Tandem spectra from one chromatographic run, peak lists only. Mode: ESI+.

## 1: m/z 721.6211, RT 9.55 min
peak_mz: 721.622; 719.332; 703.743; 606.541; 580.528; 522.130; 467.399; 451.220; 59.063
RelativeIntensity: 1000; 7; 13; 9; 17; 9; 11; 57; 122

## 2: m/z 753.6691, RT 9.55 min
peak_mz: 753.671; 751.265; 736.629; 718.708; 706.586; 693.513; 691.504; 680.566; 671.672; 671.643; 624.509; 409.276; 213.184; 211.093; 59.073; 59.063
RelativeIntensity: 1000; 36; 119; 47; 93; 35; 35; 108; 23; 23; 98; 9; 26; 25; 17; 134

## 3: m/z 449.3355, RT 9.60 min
peak_mz: 449.332; 405.018; 388.958; 373.076; 324.943; 255.086; 217.024; 196.036; 195.035; 59.063; 58.897
RelativeIntensity: 1000; 302; 99; 145; 90; 40; 111; 158; 367; 743; 38

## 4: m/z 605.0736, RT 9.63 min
peak_mz: 587.536; 526.888; 411.077; 411.047; 411.016; 217.108; 217.017
RelativeIntensity: 55; 39; 29; 798; 57; 17; 1000

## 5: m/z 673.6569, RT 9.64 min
peak_mz: 673.649; 656.627; 655.669; 639.596; 638.626; 531.484; 338.341; 336.326; 321.313; 319.297; 303.303; 301.287; 240.234; 226.216; 135.121; 109.101; 59.067
RelativeIntensity: 490; 1000; 12; 22; 35; 14; 211; 128; 73; 89; 21; 15; 15; 18; 16; 11; 11

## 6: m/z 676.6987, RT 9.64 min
peak_mz: 659.664; 641.682; 641.626; 616.173; 557.158; 498.146; 407.380; 393.380; 361.352; 360.347; 336.331; 253.213; 235.201; 225.189; 197.151; 137.132; 123.118
RelativeIntensity: 1000; 19; 286; 319; 18; 11; 20; 20; 19; 46; 14; 24; 12; 25; 11; 30; 20

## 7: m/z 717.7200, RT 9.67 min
peak_mz: 717.718; 700.566; 700.431; 699.740; 659.603; 657.499; 628.253; 523.358; 445.363; 430.381; 429.388; 429.368; 402.358; 195.025; 184.076; 165.092; 59.088; 59.068; 59.062
RelativeIntensity: 1000; 10; 10; 10; 10; 10; 19; 18; 98; 24; 36; 115; 23; 22; 21; 20; 6; 23; 105

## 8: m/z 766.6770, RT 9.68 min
peak_mz: 766.677; 646.606; 581.536; 577.507; 576.502; 575.496; 550.494; 523.469; 522.460; 521.451; 495.463; 495.440; 493.423; 493.398; 492.412; 491.409; 469.418; 468.415; 467.430; 467.404; 466.399; 465.379
RelativeIntensity: 1000; 45; 51; 212; 118; 34; 33; 29; 24; 61; 26; 82; 67; 44; 130; 23; 86; 94; 23; 60; 28; 28

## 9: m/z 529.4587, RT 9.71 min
peak_mz: 529.461; 517.407; 487.455; 473.395; 417.336; 335.217; 335.130; 259.171; 237.097; 235.166; 233.191; 221.117; 219.175; 217.162; 203.107; 195.035; 183.116; 165.053; 161.099; 147.045; 71.090; 57.070
RelativeIntensity: 1000; 15; 101; 34; 32; 12; 92; 90; 10; 130; 10; 58; 111; 10; 24; 11; 12; 20; 62; 30; 14; 36

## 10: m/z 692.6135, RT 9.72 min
peak_mz: 692.623; 692.604; 675.693; 657.681; 546.464; 545.453; 529.459; 501.465; 487.445; 473.398; 471.874; 417.351; 276.172; 275.172; 275.160; 259.167; 247.168; 219.100; 217.159; 203.107; 175.111; 161.096
RelativeIntensity: 22; 92; 79; 22; 164; 173; 1000; 32; 21; 432; 33; 35; 91; 27; 38; 126; 37; 54; 61; 299; 20; 339

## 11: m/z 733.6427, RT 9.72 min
peak_mz: 733.637; 716.747; 698.668; 673.705; 615.180; 527.443; 370.360; 369.356; 195.033; 59.062
RelativeIntensity: 1000; 8; 40; 8; 30; 28; 29; 47; 13; 189

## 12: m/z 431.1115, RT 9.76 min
peak_mz: 431.113; 237.082; 195.036; 165.092; 152.995; 134.980; 116.968
RelativeIntensity: 100; 1000; 615; 11; 12; 64; 222

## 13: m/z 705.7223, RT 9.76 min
peak_mz: 705.724; 688.712; 688.683; 687.727; 687.689; 645.303; 645.285; 623.593; 511.377; 370.361; 195.035; 59.062
RelativeIntensity: 1000; 99; 45; 57; 34; 11; 22; 32; 20; 25; 30; 142

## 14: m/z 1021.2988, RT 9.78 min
peak_mz: 1021.300; 673.513; 463.508; 351.232; 195.032; 59.062
RelativeIntensity: 1000; 7; 17; 5; 11; 47

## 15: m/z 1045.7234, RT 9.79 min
peak_mz: 1045.719; 985.585; 985.551; 964.644; 963.689; 963.658; 895.732; 717.494; 700.539; 699.544; 699.519; 698.531; 698.503; 693.448; 431.170; 411.046; 196.042; 195.035; 116.969; 59.064
RelativeIntensity: 1000; 143; 11; 42; 52; 42; 30; 27; 9; 18; 35; 35; 18; 9; 14; 14; 37; 194; 33; 19

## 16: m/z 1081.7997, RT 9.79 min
peak_mz: 1081.789; 1064.904; 1046.897; 1046.858; 1037.717; 1023.774; 1021.675; 1013.710; 999.721; 996.725; 963.833; 947.732; 947.690; 923.702; 887.832; 887.616; 845.655; 776.010; 713.510; 711.507; 195.033; 59.061
RelativeIntensity: 1000; 57; 113; 23; 271; 90; 45; 89; 44; 111; 44; 278; 65; 64; 84; 63; 71; 39; 75; 56; 190; 30

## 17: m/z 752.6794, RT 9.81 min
peak_mz: 752.680; 735.662; 735.620; 735.489; 734.732; 717.731; 716.715; 679.544; 577.526; 551.497; 537.470; 523.476; 521.450; 509.453; 507.433; 495.446; 481.417; 479.418; 465.351; 370.210; 352.199; 181.051
RelativeIntensity: 1000; 64; 183; 69; 268; 87; 48; 179; 52; 303; 59; 110; 50; 82; 57; 169; 48; 155; 51; 49; 47; 63

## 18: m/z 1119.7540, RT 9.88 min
peak_mz: 1119.754; 1059.681; 1059.620; 1059.585; 1041.610; 925.771; 925.711; 924.747; 924.722; 924.702; 923.745; 923.708; 873.679; 195.036; 134.981; 116.969
RelativeIntensity: 1000; 70; 16; 19; 15; 11; 980; 51; 93; 129; 22; 36; 14; 623; 11; 38

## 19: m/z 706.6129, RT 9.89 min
peak_mz: 706.608; 689.718; 689.644; 689.612; 689.575; 671.673; 671.577; 529.458; 385.343; 369.351; 367.336; 321.245; 303.226; 287.271; 259.240; 243.210; 215.174; 203.185; 161.135; 149.135; 147.118; 135.118
RelativeIntensity: 358; 51; 25; 18; 31; 24; 26; 41; 71; 1000; 113; 43; 56; 21; 26; 55; 25; 23; 32; 17; 33; 33

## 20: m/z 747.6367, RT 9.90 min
peak_mz: 747.632; 195.036; 59.063
RelativeIntensity: 1000; 10; 135

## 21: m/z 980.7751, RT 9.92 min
peak_mz: 980.768; 977.622; 963.767; 963.737; 945.821; 945.766; 923.706; 923.668; 920.703; 920.551; 898.688; 786.587; 695.503; 647.505; 647.482; 643.457; 635.500; 621.487; 595.471; 429.087; 325.277; 311.234
RelativeIntensity: 1000; 8; 13; 17; 11; 7; 150; 14; 13; 7; 125; 42; 20; 20; 10; 14; 216; 12; 7; 11; 10; 9

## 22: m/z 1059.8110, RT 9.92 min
peak_mz: 1059.803; 1015.735; 1015.647; 999.710; 999.674; 977.818; 977.728; 974.724; 923.709; 901.725; 901.711; 899.709; 897.685; 873.729; 873.642; 865.696; 823.686; 619.408; 373.212; 358.061; 195.035; 59.063
RelativeIntensity: 1000; 20; 13; 100; 61; 10; 19; 289; 35; 16; 16; 16; 43; 23; 12; 12; 28; 10; 22; 10; 28; 39

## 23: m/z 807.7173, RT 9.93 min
peak_mz: 807.719; 790.758; 789.789; 772.667; 744.459; 703.605; 694.112; 606.531; 578.515; 577.538; 547.453; 510.479; 510.446; 509.452; 508.438; 195.032; 184.074; 59.063
RelativeIntensity: 1000; 16; 16; 24; 5; 15; 20; 14; 9; 23; 9; 26; 9; 9; 26; 21; 27; 70

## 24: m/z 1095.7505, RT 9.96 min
peak_mz: 1095.749; 1035.562; 1030.830; 1017.543; 1013.643; 974.713; 950.709; 901.760; 901.709; 901.664; 900.715; 899.693; 873.692; 373.208; 195.034; 152.990; 116.968; 59.063
RelativeIntensity: 1000; 9; 9; 18; 9; 9; 34; 31; 183; 13; 72; 12; 18; 11; 751; 9; 55; 27

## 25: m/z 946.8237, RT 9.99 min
peak_mz: 943.727; 929.746; 911.741; 651.520; 650.521; 649.506; 648.504; 647.498; 646.488; 627.522; 626.517; 625.506; 624.504; 623.497; 601.508; 600.504; 599.501; 598.490; 338.276; 337.273; 312.242; 311.236
RelativeIntensity: 53; 523; 41; 49; 43; 465; 377; 182; 38; 92; 85; 168; 137; 65; 933; 1000; 404; 30; 51; 66; 44; 41

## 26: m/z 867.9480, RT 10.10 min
peak_mz: 832.801; 809.588; 807.751; 794.726; 785.786; 611.871; 607.572; 594.504; 580.531; 579.526; 575.498; 564.815; 564.788; 195.042; 59.063
RelativeIntensity: 468; 615; 615; 152; 303; 201; 1000; 989; 651; 391; 260; 257; 771; 151; 270

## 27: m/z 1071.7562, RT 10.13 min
peak_mz: 1071.745; 970.772; 951.721; 926.719; 925.716; 921.760; 921.715; 913.765; 913.717; 901.734; 901.697; 877.711; 876.708; 697.532; 697.502; 649.547; 649.513; 625.516; 623.495; 339.292; 195.036; 116.967
RelativeIntensity: 1000; 12; 12; 23; 57; 15; 12; 12; 35; 22; 20; 344; 86; 21; 52; 12; 68; 151; 47; 25; 744; 37

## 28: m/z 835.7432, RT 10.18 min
peak_mz: 835.745; 818.733; 800.819; 578.510; 577.528; 577.500; 576.524; 576.495; 575.503; 563.481; 562.471; 561.476; 549.487; 547.471; 538.489; 537.466; 536.473; 523.471; 521.460; 211.206; 184.074; 59.063
RelativeIntensity: 1000; 13; 15; 23; 22; 25; 9; 12; 126; 7; 11; 9; 112; 147; 12; 16; 12; 119; 51; 10; 9; 69

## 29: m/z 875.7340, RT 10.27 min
peak_mz: 872.981; 858.749; 857.747; 840.740; 604.526; 603.521; 602.510; 601.508; 600.505; 599.500; 580.524; 579.525; 578.510; 577.507; 576.502; 575.496; 574.487; 573.489; 265.244; 264.239; 263.236
RelativeIntensity: 16; 561; 44; 55; 124; 183; 518; 569; 293; 61; 43; 63; 745; 1000; 690; 310; 104; 25; 16; 28; 24

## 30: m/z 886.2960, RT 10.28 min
peak_mz: 886.287; 883.440; 877.724; 868.737; 867.828; 621.469; 614.894; 613.886; 612.878; 612.505; 611.496; 598.483; 597.486; 588.504; 586.487; 582.832; 581.831; 580.826; 575.494; 564.508; 563.499; 552.511
RelativeIntensity: 1000; 13; 186; 23; 21; 23; 18; 304; 30; 29; 17; 16; 33; 28; 14; 57; 587; 48; 30; 36; 33; 20

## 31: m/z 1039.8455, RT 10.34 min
peak_mz: 1039.832; 1022.911; 1022.706; 1004.756; 1003.695; 986.749; 981.766; 979.718; 954.758; 927.728; 905.754; 905.724; 877.732; 877.714; 877.697; 672.508; 599.499; 430.376; 429.373; 196.040; 195.035; 59.064
RelativeIntensity: 1000; 11; 25; 13; 7; 19; 8; 382; 121; 24; 18; 10; 18; 9; 14; 11; 13; 11; 21; 20; 104; 26

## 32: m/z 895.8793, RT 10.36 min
peak_mz: 895.881; 892.953; 878.743; 878.692; 860.714; 848.661; 830.649; 818.613; 813.685; 624.494; 622.493; 621.487; 608.853; 599.492; 593.828; 591.823; 579.533; 578.519; 576.501; 575.502; 551.507; 549.474
RelativeIntensity: 1000; 69; 262; 313; 259; 157; 399; 132; 225; 120; 125; 96; 85; 71; 112; 136; 92; 162; 92; 92; 77; 180

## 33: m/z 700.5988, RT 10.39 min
peak_mz: 700.601; 683.594; 602.541; 580.533; 383.360; 381.351; 380.139; 311.277; 297.269; 297.252; 283.242; 257.221; 255.214; 247.245; 203.183; 201.167; 191.175; 189.164; 161.132; 149.134; 147.118; 123.117
RelativeIntensity: 285; 30; 54; 34; 24; 1000; 22; 30; 34; 21; 48; 34; 25; 24; 20; 16; 16; 21; 38; 16; 19; 20

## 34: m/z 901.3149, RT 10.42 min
peak_mz: 901.313; 883.762; 627.520; 626.522; 625.513; 612.881; 603.527; 602.517; 601.509; 600.503; 599.498; 597.861; 596.855; 580.518; 579.523; 578.518; 577.517; 576.507; 553.508; 552.504; 314.274; 287.236
RelativeIntensity: 551; 492; 520; 326; 97; 74; 152; 106; 338; 246; 89; 101; 193; 88; 952; 1000; 341; 97; 103; 84; 69; 72

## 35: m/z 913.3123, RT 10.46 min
peak_mz: 913.316; 910.354; 895.771; 894.865; 625.513; 617.543; 615.529; 614.893; 613.891; 613.513; 612.883; 611.877; 610.871; 609.864; 608.857; 607.853; 601.512; 599.499; 589.521; 566.529
RelativeIntensity: 1000; 6; 9; 7; 6; 7; 21; 6; 53; 9; 116; 186; 258; 311; 317; 25; 7; 8; 8; 6

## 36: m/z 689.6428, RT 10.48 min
peak_mz: 672.576; 370.355; 369.351; 288.276; 287.273; 260.245; 259.242; 257.226; 247.241; 244.213; 243.210; 233.226; 229.195; 215.179; 203.179; 189.164; 175.147; 162.134; 161.133; 149.132; 147.116; 135.117
RelativeIntensity: 20; 1000; 787; 12; 15; 10; 15; 13; 10; 14; 24; 13; 11; 14; 12; 14; 21; 15; 36; 12; 32; 22

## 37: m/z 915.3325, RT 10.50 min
peak_mz: 915.327; 912.386; 614.892; 613.888; 612.883; 611.877; 610.870; 609.864
RelativeIntensity: 1000; 13; 31; 205; 509; 736; 700; 90

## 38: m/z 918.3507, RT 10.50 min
peak_mz: 918.344; 915.395; 615.893; 615.513; 614.895; 613.887; 612.882; 611.899
RelativeIntensity: 691; 38; 38; 31; 329; 1000; 344; 55

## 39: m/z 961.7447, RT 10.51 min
peak_mz: 961.738; 879.737; 614.895; 613.888; 612.879; 59.063
RelativeIntensity: 291; 1000; 39; 87; 35; 40

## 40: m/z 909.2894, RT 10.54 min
peak_mz: 909.286; 906.363; 905.934; 891.869; 873.888; 651.524; 623.496; 612.875; 611.870; 610.864; 609.865; 608.875; 608.853; 607.846; 606.846; 605.834; 604.835; 602.900; 602.538; 579.522; 563.525; 562.513
RelativeIntensity: 1000; 14; 14; 12; 19; 10; 18; 22; 46; 76; 94; 27; 89; 100; 164; 149; 151; 16; 10; 15; 11; 14

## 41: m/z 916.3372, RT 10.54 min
peak_mz: 916.333; 913.385; 614.892; 613.888; 612.882; 611.876; 610.868; 609.874; 59.063
RelativeIntensity: 1000; 13; 31; 255; 619; 665; 81; 8; 11

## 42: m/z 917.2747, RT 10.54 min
peak_mz: 914.384; 614.888; 613.890; 612.883; 611.876; 610.878
RelativeIntensity: 11; 73; 623; 1000; 120; 12

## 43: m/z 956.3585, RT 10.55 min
peak_mz: 956.356; 953.294; 952.658; 673.515; 671.502; 655.554; 651.523; 649.514; 627.527; 625.506; 611.527; 605.538; 603.526; 59.063
RelativeIntensity: 1000; 17; 5; 29; 12; 6; 13; 6; 6; 8; 7; 10; 12; 50

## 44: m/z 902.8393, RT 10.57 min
peak_mz: 899.908; 885.780; 867.765; 631.562; 629.539; 628.533; 627.532; 607.554; 606.549; 605.538; 604.536; 603.525; 602.521; 601.511; 600.504; 599.499; 579.523; 578.519; 577.514; 576.506; 575.500; 263.235
RelativeIntensity: 31; 681; 72; 27; 227; 176; 48; 108; 86; 938; 794; 1000; 723; 707; 457; 110; 192; 194; 101; 36; 29; 31

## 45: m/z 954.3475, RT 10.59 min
peak_mz: 954.346; 950.751; 937.809; 936.799; 680.566; 679.567; 656.566; 655.560; 654.550; 653.549; 652.531; 630.554; 628.541; 626.522; 608.560; 607.553; 606.550; 605.546; 604.532; 603.527; 578.517; 577.514
RelativeIntensity: 167; 103; 154; 1000; 156; 129; 451; 230; 926; 350; 214; 219; 109; 177; 433; 611; 422; 157; 403; 175; 99; 96

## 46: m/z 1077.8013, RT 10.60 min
peak_mz: 1077.794; 1060.930; 1030.830; 1017.743; 1000.788; 959.793; 932.764; 931.788; 919.780; 893.736; 883.848; 883.760; 882.768; 882.705; 857.746; 719.575; 657.576; 631.568; 631.542; 629.553; 195.036; 116.968
RelativeIntensity: 1000; 40; 31; 31; 27; 23; 34; 22; 26; 29; 27; 225; 54; 25; 23; 49; 26; 67; 22; 20; 804; 69

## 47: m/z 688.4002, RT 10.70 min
peak_mz: 369.346; 147.114
RelativeIntensity: 1000; 36

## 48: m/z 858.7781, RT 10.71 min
peak_mz: 841.867; 841.807; 841.753; 840.872; 826.785; 826.753; 763.501; 696.584; 601.508; 600.503; 599.498; 591.568; 589.536; 587.544; 585.523; 580.524; 563.539; 561.520; 559.513; 559.494; 537.519; 195.036
RelativeIntensity: 63; 126; 502; 142; 310; 78; 143; 101; 116; 53; 185; 60; 53; 125; 220; 52; 316; 1000; 127; 193; 169; 60

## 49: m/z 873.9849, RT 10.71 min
peak_mz: 856.796; 856.758; 855.869; 800.721; 791.784; 791.740; 602.528; 602.512; 600.498; 599.514; 599.472; 576.549; 576.516; 576.485; 575.540; 575.502; 574.476; 573.511; 530.437; 474.359; 473.365; 221.086
RelativeIntensity: 603; 520; 233; 1000; 224; 112; 245; 98; 570; 130; 98; 287; 319; 160; 175; 581; 335; 255; 245; 261; 318; 178

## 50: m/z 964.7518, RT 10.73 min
peak_mz: 961.755; 947.790; 882.759; 881.785; 881.747; 691.567; 665.544; 651.540; 649.515; 645.573; 623.497; 621.474; 619.609; 619.564; 617.555; 339.289; 311.236; 293.224
RelativeIntensity: 22; 70; 1000; 16; 39; 10; 79; 21; 50; 23; 12; 15; 18; 381; 15; 11; 21; 19

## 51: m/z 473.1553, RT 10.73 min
peak_mz: 473.160; 413.064; 390.973; 347.004; 279.094; 237.105; 237.082; 195.035; 134.979; 116.968
RelativeIntensity: 276; 11; 21; 20; 169; 17; 1000; 822; 41; 186

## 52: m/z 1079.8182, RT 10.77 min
peak_mz: 1079.818; 1062.903; 993.728; 921.771; 370.359; 370.347; 369.352; 195.034; 152.987; 134.980; 116.968
RelativeIntensity: 1000; 10; 10; 19; 10; 9; 30; 822; 10; 15; 43

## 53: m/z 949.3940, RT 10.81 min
peak_mz: 949.390; 931.961; 913.941; 692.705; 645.948; 644.940; 613.902; 612.913; 612.890; 612.864; 611.883; 603.539; 577.511
RelativeIntensity: 1000; 17; 17; 43; 204; 278; 27; 27; 81; 27; 54; 54; 26

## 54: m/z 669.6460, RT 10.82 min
peak_mz: 372.360; 371.357; 370.353; 369.350; 288.279; 261.251; 260.244; 259.238; 258.229; 244.214; 243.211; 176.151; 175.147; 163.142; 162.135; 161.132; 150.135; 149.130; 148.122; 147.116; 136.121; 135.117
RelativeIntensity: 473; 1000; 899; 261; 14; 15; 14; 14; 12; 23; 12; 13; 13; 12; 27; 24; 14; 12; 22; 15; 11; 18

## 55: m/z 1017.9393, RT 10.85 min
peak_mz: 1017.930; 1001.027; 1000.985; 983.012; 959.790; 959.701; 935.799; 921.810; 921.774; 911.795; 910.771; 883.796; 883.758; 859.763; 737.678; 672.575; 671.574; 649.589; 647.573; 551.505; 369.351; 161.135
RelativeIntensity: 1000; 7; 12; 9; 29; 9; 172; 17; 8; 8; 8; 58; 71; 8; 33; 8; 7; 9; 14; 18; 349; 9

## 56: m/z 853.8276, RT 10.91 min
peak_mz: 780.755; 608.566; 580.537; 579.534; 552.504; 551.502; 239.237
RelativeIntensity: 31; 21; 1000; 474; 514; 311; 15

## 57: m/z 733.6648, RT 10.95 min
peak_mz: 716.753; 411.393; 397.380; 203.176; 59.063
RelativeIntensity: 758; 96; 282; 135; 1000

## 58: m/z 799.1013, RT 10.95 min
peak_mz: 799.102; 725.704; 605.071; 587.062; 503.547; 455.390; 411.046; 393.042; 217.017
RelativeIntensity: 195; 79; 281; 24; 12; 13; 1000; 35; 609

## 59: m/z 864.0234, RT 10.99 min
peak_mz: 846.797; 618.585; 617.580; 605.554; 604.538; 603.535; 592.572; 591.567; 590.557; 589.556; 578.524; 577.518; 576.507; 575.509; 566.555; 565.554; 564.541; 563.537; 562.529; 561.530; 550.489; 536.509
RelativeIntensity: 183; 32; 16; 13; 142; 63; 65; 46; 316; 101; 67; 38; 18; 16; 75; 47; 1000; 553; 20; 22; 16; 13

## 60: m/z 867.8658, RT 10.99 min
peak_mz: 865.019; 580.535; 579.532; 578.679; 577.676; 254.255; 253.253
RelativeIntensity: 23; 1000; 727; 23; 11; 12; 27

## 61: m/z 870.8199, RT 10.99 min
peak_mz: 870.827; 867.821; 867.780; 867.757; 596.535; 583.545; 582.544; 581.822; 581.537; 580.536; 579.530; 577.685; 328.283; 327.292; 255.259; 254.254; 253.252
RelativeIntensity: 1000; 8; 8; 6; 8; 282; 523; 9; 383; 254; 142; 6; 5; 8; 6; 11; 7

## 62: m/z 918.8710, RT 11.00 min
peak_mz: 915.900; 901.818; 659.600; 647.595; 645.580; 633.583; 631.563; 621.581; 619.565; 617.550; 605.548; 603.534; 593.547; 591.532; 589.517; 577.516; 575.503; 563.503; 549.492; 263.236
RelativeIntensity: 32; 60; 32; 71; 551; 56; 150; 752; 1000; 477; 180; 643; 20; 143; 71; 110; 493; 23; 23; 22

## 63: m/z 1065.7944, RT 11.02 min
peak_mz: 1065.796; 1048.959; 1005.837; 871.867; 871.767; 579.544; 237.086; 217.018; 195.037; 59.062
RelativeIntensity: 618; 14; 33; 30; 1000; 11; 30; 100; 63; 12

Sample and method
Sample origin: Mus musculus
Sample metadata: health: diabetic; material: Plasma; method: positive ion mode; genotype: db/db diabetic
Project: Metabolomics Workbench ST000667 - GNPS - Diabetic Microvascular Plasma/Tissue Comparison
